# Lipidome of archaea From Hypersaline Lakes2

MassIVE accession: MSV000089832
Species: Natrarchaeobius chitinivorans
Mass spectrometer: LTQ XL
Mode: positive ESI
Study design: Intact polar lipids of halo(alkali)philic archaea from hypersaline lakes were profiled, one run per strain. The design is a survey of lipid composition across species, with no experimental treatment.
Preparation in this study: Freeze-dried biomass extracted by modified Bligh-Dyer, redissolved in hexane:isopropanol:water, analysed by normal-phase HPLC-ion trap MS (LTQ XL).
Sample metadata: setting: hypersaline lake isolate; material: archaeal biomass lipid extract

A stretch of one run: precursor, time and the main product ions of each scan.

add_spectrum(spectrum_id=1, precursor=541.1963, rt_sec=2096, peaks=[
    (406.4368,100),
    (414.7944,99),
    (415.4795,36),
    (221.2594,29),
    (355.9452,28),
    (251.8047,21),
    (385.1521,19),
    (497.1241,19),
    (265.2155,17),
    (273.8537,16),
    (519.3100,15),
    (133.0497,15),
    (377.9969,14),
    (520.4697,11),
    (333.7846,11),
    (243.2908,11),
    (399.9139,10),
    (309.2529,6),
    (503.5794,6),
    (353.2268,5),
    (532.5410,5),
    (518.7020,3),
    (429.3272,3),
    (362.3863,3),
    (287.1126,3),
    (531.8690,3),
    (474.6877,3),
    (377.2821,3)
])

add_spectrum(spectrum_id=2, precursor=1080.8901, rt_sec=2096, peaks=[
    (1063.6750,100),
    (1064.8302,44),
    (1061.7332,12),
    (385.3862,6),
    (309.2074,5),
    (341.3429,5),
    (811.6525,4),
    (529.3812,4),
    (353.4176,4),
    (265.2164,4),
    (617.3501,4),
    (485.3461,4),
    (441.2611,3),
    (573.4487,3),
    (397.3810,3),
    (1019.6336,2),
    (705.4675,2),
    (975.6016,2),
    (221.2194,2),
    (693.6563,1),
    (311.3843,1),
    (1078.8374,1),
    (661.3909,1),
    (976.6623,1),
    (605.4322,1),
    (1077.9873,1),
    (649.4328,1),
    (342.3846,1)
])

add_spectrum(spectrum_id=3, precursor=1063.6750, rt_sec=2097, peaks=[
    (385.4727,100),
    (811.5903,87),
    (441.2852,83),
    (975.7010,81),
    (529.4207,79),
    (309.2267,75),
    (341.3766,73),
    (1019.8475,73),
    (617.3692,62),
    (573.4069,58),
    (485.4707,52),
    (397.3528,51),
    (575.2420,46),
    (667.6245,44),
    (931.7121,44),
    (781.2369,42),
    (958.6461,41),
    (661.5845,37),
    (561.4001,34),
    (221.0945,34),
    (711.7055,30),
    (1017.5577,29),
    (353.1774,28),
    (755.7283,27),
    (749.5499,27),
    (812.6124,26),
    (887.6055,25),
    (1020.9498,25)
])

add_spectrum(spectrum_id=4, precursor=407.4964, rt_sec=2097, peaks=[
    (360.3836,100),
    (361.4001,26),
    (362.3755,4),
    (389.2571,1)
])

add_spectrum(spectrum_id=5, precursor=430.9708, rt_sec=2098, peaks=[
    (362.8892,100),
    (295.0275,16),
    (226.9909,15),
    (412.0384,11),
    (363.9347,6),
    (413.2255,5),
    (383.3212,4),
    (384.3445,3),
    (366.3875,3),
    (355.8383,1),
    (361.2682,1),
    (235.1833,1)
])

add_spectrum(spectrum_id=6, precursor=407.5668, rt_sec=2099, peaks=[
    (389.1434,100),
    (391.3329,52),
    (405.4247,32),
    (273.1157,31),
    (250.2347,26),
    (351.3817,26),
    (387.4729,23),
    (271.0776,21),
    (306.3267,19),
    (142.0271,13),
    (349.7755,13),
    (332.4061,11),
    (346.8661,11),
    (253.1034,9),
    (380.6738,8),
    (227.1226,8),
    (384.3851,8),
    (345.2473,7),
    (145.1472,7),
    (137.1410,7),
    (266.2857,6),
    (374.2782,6),
    (294.2995,6)
])

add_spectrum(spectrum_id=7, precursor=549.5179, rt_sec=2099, peaks=[
    (540.9449,100),
    (541.6240,62),
    (540.2590,23),
    (415.0335,15),
    (400.0088,3),
    (377.9925,3),
    (415.9970,3),
    (295.7378,3),
    (475.2519,3),
    (356.0073,2),
    (532.3930,2),
    (406.3864,2),
    (533.3914,2),
    (269.0900,2),
    (273.7156,2),
    (251.7939,2),
    (542.5445,2),
    (519.2326,1),
    (421.7117,1),
    (385.3280,1),
    (221.1998,1),
    (476.3144,1),
    (341.3693,1),
    (531.0001,1),
    (443.8558,1),
    (177.0947,1),
    (496.8532,1)
])

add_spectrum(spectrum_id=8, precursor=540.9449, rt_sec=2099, peaks=[
    (414.9603,100),
    (406.3075,61),
    (229.7822,23),
    (406.9454,19),
    (221.1172,18),
    (355.7798,16),
    (385.2311,14),
    (377.7211,13),
    (133.0753,12),
    (177.2154,12),
    (273.7338,11),
    (265.2761,10),
    (243.2139,9),
    (341.3154,9),
    (520.2973,9),
    (518.9694,9),
    (333.9136,8),
    (496.8289,8),
    (356.4424,8),
    (399.8202,7),
    (532.4887,7),
    (295.7448,6),
    (221.7649,5),
    (497.5389,5),
    (309.2298,5),
    (353.1402,4),
    (415.9707,4),
    (421.9252,3)
])

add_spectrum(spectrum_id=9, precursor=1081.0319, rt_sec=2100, peaks=[
    (1063.8210,100),
    (1064.8326,46),
    (1061.6880,16),
    (1062.8953,14),
    (385.3100,6),
    (1065.8428,5),
    (341.3639,5),
    (265.2057,5),
    (309.3654,5),
    (441.3542,4),
    (353.3291,4),
    (573.3708,4),
    (529.5010,3),
    (485.2509,3),
    (811.6086,3),
    (397.3110,3),
    (617.4738,2),
    (1019.8879,2),
    (975.6287,2),
    (661.4831,2),
    (1020.7702,2),
    (386.4420,2),
    (812.5829,2),
    (999.9830,1),
    (755.6805,1),
    (1018.9308,1),
    (1060.5248,1),
    (517.4417,1)
])

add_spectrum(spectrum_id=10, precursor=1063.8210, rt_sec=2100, peaks=[
    (811.5793,100),
    (309.3722,76),
    (441.4620,57),
    (661.5205,47),
    (341.4217,44),
    (1019.8205,43),
    (485.2650,41),
    (397.3174,41),
    (529.3191,39),
    (812.5352,33),
    (353.1723,32),
    (265.0295,30),
    (617.4112,28),
    (398.1841,28),
    (975.8198,27),
    (737.5533,26),
    (705.4331,24),
    (573.4855,19),
    (384.8148,19),
    (887.7654,17),
    (429.3023,17),
    (749.4634,16),
    (799.5900,16),
    (709.4808,16),
    (1017.9519,15),
    (399.1971,15),
    (931.7955,15),
    (957.9041,15)
])

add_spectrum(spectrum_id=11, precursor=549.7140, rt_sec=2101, peaks=[
    (541.1091,100),
    (540.0468,13),
    (542.1446,10),
    (415.0228,7),
    (475.2050,2),
    (406.4344,2),
    (531.3287,2),
    (533.6212,1),
    (532.5202,1),
    (356.1148,1),
    (268.9902,1),
    (400.4900,1),
    (519.1788,1),
    (399.7159,1)
])

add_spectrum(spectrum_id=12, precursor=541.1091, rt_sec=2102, peaks=[
    (415.0185,100),
    (406.2877,51),
    (406.9985,18),
    (221.1362,17),
    (251.7468,13),
    (355.8127,13),
    (133.1440,12),
    (199.1270,12),
    (177.1920,12),
    (273.8591,12),
    (385.2105,11),
    (265.2183,10),
    (243.3057,9),
    (520.2424,9),
    (377.8737,9),
    (519.0061,8),
    (400.0705,8),
    (341.4204,7),
    (356.4395,7),
    (207.8211,6),
    (333.8253,6),
    (532.4076,6),
    (415.8725,6),
    (496.7739,6),
    (309.3071,6),
    (371.0446,4),
    (199.8039,4),
    (362.1560,4)
])

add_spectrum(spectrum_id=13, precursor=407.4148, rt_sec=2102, peaks=[
    (360.4357,100),
    (361.4053,23),
    (362.4262,4),
    (389.2339,2)
])

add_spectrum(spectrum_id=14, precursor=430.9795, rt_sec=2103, peaks=[
    (362.8918,100),
    (294.9164,15),
    (226.9920,13),
    (412.1006,8),
    (363.9587,5),
    (356.3469,3),
    (413.1523,3),
    (384.2661,3),
    (383.3324,2),
    (366.3687,2),
    (235.0876,1),
    (385.4060,1)
])

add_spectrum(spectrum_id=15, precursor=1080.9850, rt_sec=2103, peaks=[
    (1063.8110,100),
    (1064.8419,56),
    (1061.6747,32),
    (1063.0273,24),
    (385.3353,7),
    (309.3173,7),
    (265.2892,5),
    (529.4545,5),
    (341.3586,5),
    (353.3376,5),
    (485.3352,5),
    (397.3844,5),
    (1019.6766,5),
    (441.2168,5),
    (811.5667,4),
    (617.4837,4),
    (573.5242,3),
    (1065.8711,3),
    (661.4242,2),
    (221.2103,2),
    (386.3339,2),
    (1000.2239,2),
    (812.6701,2),
    (711.4885,2),
    (1020.7263,2),
    (975.6619,2),
    (957.7596,2),
    (623.6215,2)
])

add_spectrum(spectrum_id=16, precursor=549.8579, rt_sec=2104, peaks=[
    (541.2332,100),
    (540.4319,47),
    (542.1737,11),
    (414.8124,6),
    (475.3838,3),
    (400.0246,2),
    (531.2245,2),
    (377.8908,2),
    (273.8848,2),
    (532.3135,1),
    (533.1870,1),
    (269.2401,1),
    (547.3893,1),
    (421.7184,1)
])

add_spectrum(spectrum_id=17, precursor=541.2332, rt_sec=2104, peaks=[
    (415.0040,100),
    (406.2883,56),
    (355.9793,24),
    (221.2061,20),
    (406.9749,18),
    (251.7669,18),
    (273.8366,15),
    (265.2841,15),
    (377.9925,12),
    (177.1445,11),
    (207.7710,10),
    (497.1020,10),
    (199.2355,9),
    (341.3624,9),
    (399.8006,8),
    (333.9899,8),
    (243.1438,7),
    (295.8247,7),
    (415.8415,7),
    (353.3209,6),
    (517.6824,6),
    (384.7538,6),
    (520.4644,5),
    (532.4374,5),
    (518.9188,5),
    (317.8676,4),
    (309.2331,4),
    (401.2529,3)
])

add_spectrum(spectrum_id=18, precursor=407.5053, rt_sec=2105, peaks=[
    (360.4148,100),
    (361.4474,25),
    (362.4199,3),
    (389.0191,1)
])

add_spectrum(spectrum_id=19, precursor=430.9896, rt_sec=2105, peaks=[
    (362.8916,100),
    (294.9007,14),
    (227.0053,13),
    (412.1315,8),
    (363.9385,6),
    (413.2290,5),
    (356.2505,3),
    (383.3576,3),
    (366.4385,3),
    (384.1960,3),
    (411.4232,2),
    (385.3210,1),
    (361.0893,1),
    (357.2888,1)
])

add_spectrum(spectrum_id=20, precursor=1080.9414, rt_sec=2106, peaks=[
    (1063.7788,100),
    (1064.8268,47),
    (1061.6135,43),
    (1062.7202,25),
    (265.2845,6),
    (811.6335,6),
    (385.4420,5),
    (485.3699,5),
    (529.4436,5),
    (341.2744,5),
    (441.4312,5),
    (573.3677,4),
    (1019.7903,4),
    (309.1899,4),
    (353.3955,4),
    (397.4255,4),
    (617.4904,4),
    (339.3489,3),
    (221.1819,3),
    (1065.9447,2),
    (705.5323,2),
    (999.9581,2),
    (1021.0125,2),
    (530.6235,2),
    (1079.1427,2),
    (693.3301,2),
    (975.8054,2),
    (267.2894,2)
])

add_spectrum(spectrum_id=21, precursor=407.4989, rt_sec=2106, peaks=[
    (360.4268,100),
    (362.4340,3),
    (389.0120,2)
])

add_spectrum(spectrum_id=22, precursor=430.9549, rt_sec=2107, peaks=[
    (362.9474,100),
    (294.9585,17),
    (227.0489,13),
    (412.2515,8),
    (363.9481,5),
    (413.1615,4),
    (384.3568,4),
    (383.2878,3),
    (411.4437,3),
    (356.2312,3),
    (366.2964,2),
    (361.2052,1),
    (367.2850,1),
    (414.2647,1),
    (309.3682,1)
])

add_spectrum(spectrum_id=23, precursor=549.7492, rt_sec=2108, peaks=[
    (540.9959,100),
    (540.2415,79),
    (541.6495,58),
    (414.7831,10),
    (475.4109,4),
    (532.6363,4),
    (406.4839,3),
    (542.6323,3),
    (378.0500,3),
    (531.4271,3),
    (476.4527,2),
    (251.9040,2),
    (317.7493,2),
    (399.7106,2),
    (417.1006,2),
    (519.2995,2),
    (269.1731,2),
    (530.6538,1),
    (385.3230,1),
    (355.7262,1),
    (133.1709,1),
    (533.5698,1),
    (400.3683,1),
    (496.9997,1),
    (421.9680,1),
    (356.7071,1),
    (443.8168,1)
])

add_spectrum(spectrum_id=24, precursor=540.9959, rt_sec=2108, peaks=[
    (415.0099,100),
    (406.4588,60),
    (221.0741,19),
    (356.0106,18),
    (251.7570,17),
    (229.7740,13),
    (399.8161,11),
    (273.7525,10),
    (177.1633,10),
    (341.3358,9),
    (377.6788,9),
    (333.6892,9),
    (497.1179,7),
    (385.4066,7),
    (518.9495,7),
    (415.8323,6),
    (520.6312,6),
    (295.7351,6),
    (355.0462,5),
    (309.1319,5),
    (407.3469,5),
    (531.6027,4),
    (362.2335,4),
    (353.2304,4),
    (397.3935,4),
    (392.8182,4),
    (532.4349,3),
    (517.9167,3)
])

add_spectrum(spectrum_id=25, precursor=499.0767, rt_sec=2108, peaks=[
    (430.9796,100),
    (362.9834,65),
    (491.1438,59),
    (226.9955,7),
    (432.0450,5),
    (392.7470,4),
    (492.0363,4),
    (364.0128,4),
    (482.6518,2),
    (481.3391,2),
    (480.2975,2),
    (479.1264,1),
    (349.8658,1),
    (294.9467,1),
    (451.1945,1),
    (393.7096,1)
])

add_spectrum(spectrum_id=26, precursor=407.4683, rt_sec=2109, peaks=[
    (360.3872,100),
    (361.3820,27),
    (362.4149,3),
    (389.2521,1)
])

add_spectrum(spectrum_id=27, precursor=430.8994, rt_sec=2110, peaks=[
    (362.9463,100),
    (295.0316,17),
    (226.9764,14),
    (412.1569,9),
    (363.9092,5),
    (413.1532,5),
    (383.3898,3),
    (356.2816,3),
    (366.3119,3),
    (384.3921,3),
    (411.3784,2),
    (235.1634,1),
    (414.0288,1)
])

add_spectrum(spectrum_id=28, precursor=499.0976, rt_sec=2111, peaks=[
    (430.9174,100),
    (362.8994,62),
    (491.0974,59),
    (432.0157,7),
    (227.0739,6),
    (492.0239,4),
    (393.0076,3),
    (363.9244,3),
    (482.5311,2),
    (481.3720,2),
    (350.2206,2),
    (295.1024,2),
    (393.9778,2),
    (429.2200,2),
    (451.0705,1),
    (483.4383,1),
    (480.5357,1),
    (361.2632,1),
    (497.4079,1),
    (479.1205,1)
])

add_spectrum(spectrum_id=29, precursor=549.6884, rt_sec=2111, peaks=[
    (540.1501,100),
    (540.9363,94),
    (541.6802,53),
    (415.0918,14),
    (475.1843,4),
    (532.7697,4),
    (531.4338,4),
    (273.9088,3),
    (400.0922,3),
    (378.0661,2),
    (416.0623,2),
    (229.8723,2),
    (533.6862,2),
    (476.2780,2),
    (296.0262,2),
    (356.1894,2),
    (520.2624,2),
    (339.7543,2),
    (497.2946,2),
    (519.2874,2),
    (221.1214,1),
    (317.7203,1),
    (444.1039,1),
    (417.4137,1),
    (399.0747,1),
    (547.5873,1),
    (251.7804,1),
    (362.1025,1)
])

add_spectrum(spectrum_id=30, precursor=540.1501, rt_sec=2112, peaks=[
    (415.0481,100),
    (406.2997,46),
    (407.0267,23),
    (229.7765,21),
    (221.2321,16),
    (265.1963,13),
    (273.7474,11),
    (355.8997,10),
    (177.1646,9),
    (243.1648,9),
    (199.2075,9),
    (518.9140,7),
    (377.8249,6),
    (333.9377,6),
    (399.2545,6),
    (354.8286,6),
    (385.4108,6),
    (415.9915,5),
    (376.8988,5),
    (339.3668,4),
    (520.4370,4),
    (518.1789,4),
    (496.2010,4),
    (309.3222,3),
    (503.5021,3),
    (519.6116,3),
    (317.7000,3),
    (392.7833,3)
])

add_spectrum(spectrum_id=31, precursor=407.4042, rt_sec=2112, peaks=[
    (360.4218,100),
    (361.3873,25),
    (388.9863,1)
])

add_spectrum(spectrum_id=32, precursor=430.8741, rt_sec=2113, peaks=[
    (362.9648,100),
    (294.9179,16),
    (227.0711,13),
    (412.2143,10),
    (364.0356,6),
    (413.2640,4),
    (384.2076,4),
    (366.3197,3),
    (383.2351,3),
    (356.2054,3),
    (411.3520,2),
    (385.4286,2),
    (382.1487,2),
    (337.3625,1),
    (361.1706,1),
    (235.2007,1),
    (311.3261,1),
    (296.0518,1),
    (357.2756,1),
    (429.3647,1)
])

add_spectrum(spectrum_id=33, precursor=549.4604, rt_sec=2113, peaks=[
    (540.8145,100),
    (539.9827,69),
    (541.6219,32),
    (415.0869,16),
    (475.2363,4),
    (532.5148,2),
    (531.3618,2),
    (251.8144,2),
    (399.8138,2),
    (416.0049,2),
    (229.9001,2),
    (355.9380,2),
    (542.6785,2),
    (377.8213,2),
    (476.3781,2),
    (417.3720,1),
    (177.1315,1),
    (497.3753,1),
    (385.3440,1),
    (400.4205,1),
    (317.8484,1),
    (295.8269,1),
    (376.8914,1)
])

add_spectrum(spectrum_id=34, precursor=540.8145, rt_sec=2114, peaks=[
    (415.0168,100),
    (406.4651,58),
    (229.8009,19),
    (221.1607,18),
    (251.7768,16),
    (273.7082,12),
    (199.2119,10),
    (265.2451,10),
    (355.9613,9),
    (354.8794,9),
    (377.0463,9),
    (133.1418,8),
    (177.1348,8),
    (243.2760,7),
    (520.4878,6),
    (415.9685,6),
    (496.1490,6),
    (295.8558,5),
    (309.1970,5),
    (398.7643,5),
    (339.2614,5),
    (383.2580,4),
    (518.2168,4),
    (341.3871,4),
    (385.2911,4),
    (497.1411,3),
    (317.8884,3),
    (378.0443,3)
])

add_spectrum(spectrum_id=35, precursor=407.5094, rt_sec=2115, peaks=[
    (360.3839,100),
    (389.0833,2)
])

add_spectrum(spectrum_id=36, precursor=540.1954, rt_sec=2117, peaks=[
    (414.7907,100),
    (406.4297,96),
    (415.4525,49),
    (229.8201,19),
    (355.7265,17),
    (177.1924,17),
    (251.7349,16),
    (243.1629,13),
    (133.1531,13),
    (497.0811,10),
    (354.6795,9),
    (518.1971,9),
    (495.9466,8),
    (309.3141,8),
    (265.1826,8),
    (520.4739,8),
    (376.9019,8),
    (353.2892,7),
    (377.8850,7),
    (317.9553,6),
    (518.9627,5),
    (385.2777,4),
    (333.7192,4),
    (383.3804,4),
    (339.3878,4),
    (531.5240,4),
    (487.1075,4),
    (399.2354,4)
])

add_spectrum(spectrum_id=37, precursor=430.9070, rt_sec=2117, peaks=[
    (362.9353,100),
    (294.9576,16),
    (226.9628,14),
    (412.1517,10),
    (364.0363,6),
    (383.3621,5),
    (413.2477,4),
    (366.3716,3),
    (384.2591,3),
    (411.3585,3),
    (356.2508,2),
    (361.2800,1),
    (385.1522,1),
    (382.3312,1),
    (337.3617,1),
    (235.0529,1)
])

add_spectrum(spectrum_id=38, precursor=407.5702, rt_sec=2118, peaks=[
    (362.4345,100),
    (389.0948,26),
    (391.4193,11),
    (390.2602,8),
    (347.4120,7),
    (227.1465,5),
    (271.1639,4),
    (273.2553,3),
    (222.0760,3),
    (177.1410,3)
])

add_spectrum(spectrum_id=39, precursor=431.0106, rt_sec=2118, peaks=[
    (362.9529,100),
    (294.9895,16),
    (226.9673,12),
    (412.2796,8),
    (364.0563,6),
    (413.3318,5),
    (383.2948,4),
    (356.2366,3),
    (366.4061,3),
    (384.2942,3),
    (429.2850,2),
    (414.3932,1)
])

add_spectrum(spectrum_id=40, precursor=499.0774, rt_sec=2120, peaks=[
    (430.9613,100),
    (362.9306,70),
    (491.0890,34),
    (227.0621,7),
    (432.0894,6),
    (363.9913,4),
    (295.0045,2),
    (492.0379,2),
    (480.4260,2),
    (479.2027,2),
    (429.1416,2),
    (482.3044,2),
    (497.4628,1),
    (481.2508,1),
    (392.6765,1),
    (483.2939,1),
    (451.2145,1),
    (453.8887,1),
    (437.2404,1)
])

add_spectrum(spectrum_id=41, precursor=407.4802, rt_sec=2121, peaks=[
    (360.3840,100),
    (389.2447,1)
])

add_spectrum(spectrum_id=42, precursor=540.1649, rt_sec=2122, peaks=[
    (415.0114,100),
    (229.7622,17),
    (273.7941,15),
    (221.1472,14),
    (354.9225,10),
    (416.0070,10),
    (133.0764,10),
    (207.9196,8),
    (517.8962,6),
    (265.3224,6),
    (243.1832,6),
    (383.3015,5),
    (407.4215,5),
    (495.9598,5),
    (399.1229,4),
    (199.1528,4),
    (520.5347,4),
    (376.7937,4),
    (393.0888,4),
    (518.6935,4),
    (397.3599,4),
    (356.0517,4),
    (384.3770,4),
    (377.6673,3),
    (353.3564,3),
    (317.8866,3),
    (531.4760,3),
    (221.8773,3)
])

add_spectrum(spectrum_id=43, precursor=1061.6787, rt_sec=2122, peaks=[
    (1017.7852,100),
    (397.2641,89),
    (309.3218,86),
    (811.7236,77),
    (383.2808,76),
    (353.3055,75),
    (529.5430,72),
    (441.3391,69),
    (661.5202,69),
    (265.1259,58),
    (485.3720,57),
    (603.5843,46),
    (339.3728,45),
    (1018.5977,45),
    (885.6342,42),
    (647.0344,41),
    (515.5455,40),
    (573.4433,37),
    (823.7130,36),
    (812.6887,36),
    (617.2630,36),
    (955.9974,35),
    (705.3942,35),
    (709.4088,33),
    (691.7930,33),
    (753.3062,32),
    (735.3906,31),
    (513.3469,31)
])

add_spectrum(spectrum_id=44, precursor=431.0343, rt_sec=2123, peaks=[
    (362.9849,100),
    (294.9540,18),
    (227.0304,13),
    (412.2556,8),
    (363.9559,4),
    (383.2488,4),
    (384.3320,4),
    (413.2567,3),
    (356.3080,3),
    (366.3751,2),
    (385.3425,2),
    (361.2572,2),
    (235.1754,1),
    (429.2804,1),
    (296.0494,1)
])

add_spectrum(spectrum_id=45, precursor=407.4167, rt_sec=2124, peaks=[
    (389.1857,100),
    (391.2259,45),
    (221.1422,40),
    (405.4251,38),
    (359.2112,30),
    (347.1241,28),
    (243.2706,18),
    (211.2205,18),
    (271.1669,17),
    (273.1341,13),
    (339.2639,9),
    (234.9471,9),
    (198.2275,7),
    (269.1210,7),
    (390.0968,7),
    (341.1394,7),
    (363.3532,7)
])

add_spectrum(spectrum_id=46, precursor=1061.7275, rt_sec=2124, peaks=[
    (1017.7114,100),
    (973.7559,87),
    (397.4642,72),
    (309.2271,70),
    (353.2928,55),
    (573.3898,53),
    (383.3397,45),
    (265.3282,42),
    (529.4714,39),
    (485.3997,38),
    (617.3724,36),
    (885.7108,34),
    (929.8481,33),
    (441.3674,33),
    (867.7477,31),
    (811.5811,30),
    (665.8613,26),
    (661.5178,25),
    (709.4161,19),
    (399.4764,19),
    (974.7722,18),
    (1018.7263,17),
    (955.6826,16),
    (691.5933,16),
    (486.3015,15),
    (823.4360,14),
    (1041.8344,13),
    (735.3340,13)
])

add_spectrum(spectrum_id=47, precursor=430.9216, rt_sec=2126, peaks=[
    (362.9156,100),
    (294.9742,16),
    (227.0884,14),
    (412.1059,8),
    (364.0495,6),
    (413.2686,4),
    (384.2053,3),
    (366.4052,3),
    (383.2255,3),
    (411.2912,3),
    (356.4167,2),
    (385.1947,1),
    (235.2224,1)
])

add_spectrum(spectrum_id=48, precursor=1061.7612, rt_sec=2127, peaks=[
    (811.5245,100),
    (973.6448,52),
    (309.3477,49),
    (705.5830,48),
    (485.4310,45),
    (265.1692,37),
    (1018.7227,34),
    (397.3002,29),
    (339.3842,27),
    (573.5479,27),
    (841.5699,26),
    (617.4119,24),
    (529.2546,24),
    (1017.7624,23),
    (797.4058,22),
    (955.6074,22),
    (221.2548,22),
    (559.3689,21),
    (691.5950,19),
    (709.6049,19),
    (469.2477,19),
    (383.0410,18),
    (353.3638,18),
    (974.7018,17),
    (779.6899,17),
    (427.4771,16),
    (723.6949,16),
    (823.5312,15)
])

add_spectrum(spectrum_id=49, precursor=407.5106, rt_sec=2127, peaks=[
    (360.4083,100),
    (361.3697,26),
    (389.1964,1)
])

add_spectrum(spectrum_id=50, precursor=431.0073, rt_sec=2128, peaks=[
    (362.9503,100),
    (294.9798,16),
    (226.9257,14),
    (412.2068,8),
    (364.0252,6),
    (413.1430,4),
    (411.4470,4),
    (383.3288,4),
    (366.3345,3),
    (384.3724,3),
    (356.4063,2),
    (385.3372,1),
    (296.0539,1),
    (361.3586,1),
    (235.1858,1),
    (414.2901,1)
])

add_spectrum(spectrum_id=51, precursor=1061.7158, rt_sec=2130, peaks=[
    (265.2355,100),
    (973.6733,97),
    (353.3220,91),
    (485.2730,87),
    (811.5398,84),
    (441.4230,77),
    (999.5735,71),
    (529.3067,64),
    (339.3156,49),
    (603.6884,45),
    (427.1595,38),
    (1018.9099,38),
    (617.3591,38),
    (471.2726,37),
    (929.8225,36),
    (974.9611,35),
    (295.2499,31),
    (1017.4979,30),
    (735.4778,30),
    (841.7268,30),
    (309.3074,29),
    (823.7707,28),
    (573.3904,27),
    (559.6166,26),
    (503.7762,26),
    (749.7509,24),
    (661.5529,24),
    (647.5684,24)
])
